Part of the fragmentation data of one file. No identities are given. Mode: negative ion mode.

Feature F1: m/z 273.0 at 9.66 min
{"ions": [[114.9,5],[158.9,100],[228.9,27]]}

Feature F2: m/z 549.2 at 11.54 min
{"ions": [[503.2,100]]}

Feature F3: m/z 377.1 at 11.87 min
{"ions": [[215.1,7],[341.2,100]]}

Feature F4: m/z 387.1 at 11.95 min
{"ions": [[341.1,100]]}

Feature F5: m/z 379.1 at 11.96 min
{"ions": [[217.1,8],[341.1,100],[343.2,11]]}

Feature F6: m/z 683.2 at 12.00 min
{"ions": [[341.1,100]]}

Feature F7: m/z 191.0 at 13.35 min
{"ions": [[84.9,3],[110.9,100],[129.0,2],[172.9,37]]}

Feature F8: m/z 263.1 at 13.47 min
{"ions": [[128.0,100],[153.1,2],[197.0,2],[215.0,8],[227.0,5],[245.0,37]]}

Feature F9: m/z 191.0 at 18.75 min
{"ions": [[111.0,100],[173.0,18]]}

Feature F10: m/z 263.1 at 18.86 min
{"ions": [[128.0,100],[153.1,3],[215.1,6],[227.0,5],[245.0,34]]}

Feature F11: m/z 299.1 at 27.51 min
{"ions": [[92.9,4],[137.0,100],[161.1,4]]}

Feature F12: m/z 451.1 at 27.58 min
{"ions": [[161.1,2],[289.1,100],[299.0,3]]}

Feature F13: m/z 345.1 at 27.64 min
{"ions": [[137.0,5],[299.0,100]]}

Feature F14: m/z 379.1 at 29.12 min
{"ions": [[199.1,3],[245.1,4],[263.2,4],[343.1,27],[361.1,100]]}

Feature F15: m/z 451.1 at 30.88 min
{"ions": [[161.1,3],[289.2,100],[299.1,4]]}

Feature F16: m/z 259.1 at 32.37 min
{"ions": [[128.0,100],[223.2,4],[241.1,56]]}

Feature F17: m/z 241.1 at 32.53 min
{"ions": [[197.1,100],[223.1,6]]}

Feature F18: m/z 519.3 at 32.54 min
{"ions": [[241.2,10],[259.1,100]]}

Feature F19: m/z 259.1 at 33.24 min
{"ions": [[127.9,100],[223.1,4],[241.1,57]]}

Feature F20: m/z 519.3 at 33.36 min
{"ions": [[197.1,2],[241.1,12],[259.1,100]]}

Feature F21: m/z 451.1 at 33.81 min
{"ions": [[245.1,3],[289.1,100],[299.0,2]]}

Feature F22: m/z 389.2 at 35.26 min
{"ions": [[147.1,5],[165.2,2],[191.2,9],[209.2,100],[227.2,4],[371.3,18]]}

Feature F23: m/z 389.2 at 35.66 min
{"ions": [[119.0,2],[143.1,3],[147.1,3],[163.3,3],[165.2,2],[191.1,8],[209.1,100],[227.2,4],[371.2,21]]}

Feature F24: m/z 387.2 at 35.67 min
{"ions": [[146.9,3],[160.9,2],[163.1,100],[190.9,5],[192.1,3],[193.0,6],[207.0,5],[225.1,2],[341.2,10],[369.2,31]]}

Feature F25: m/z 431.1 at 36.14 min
{"ions": [[269.0,100]]}

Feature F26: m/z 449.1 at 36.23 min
{"ions": [[193.0,13],[269.2,30],[286.5,3],[287.1,28],[329.2,12],[355.1,100],[431.1,3]]}

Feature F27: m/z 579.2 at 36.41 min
{"ions": [[203.2,2],[245.2,8],[289.1,100],[469.2,3],[533.2,6]]}

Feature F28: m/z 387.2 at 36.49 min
{"ions": [[163.1,100],[191.0,3],[192.0,2],[193.0,5],[209.1,3],[225.1,26],[341.2,3],[369.2,26]]}

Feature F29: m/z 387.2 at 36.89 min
{"ions": [[163.0,100],[207.1,2],[209.2,3],[369.2,12]]}

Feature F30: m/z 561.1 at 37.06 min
{"ions": [[203.1,2],[245.1,7],[271.1,16],[273.1,4],[289.1,100],[329.1,6],[381.2,3],[407.1,16],[409.2,6],[425.1,23],[435.1,40],[543.1,30]]}

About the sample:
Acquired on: LTQ-FT
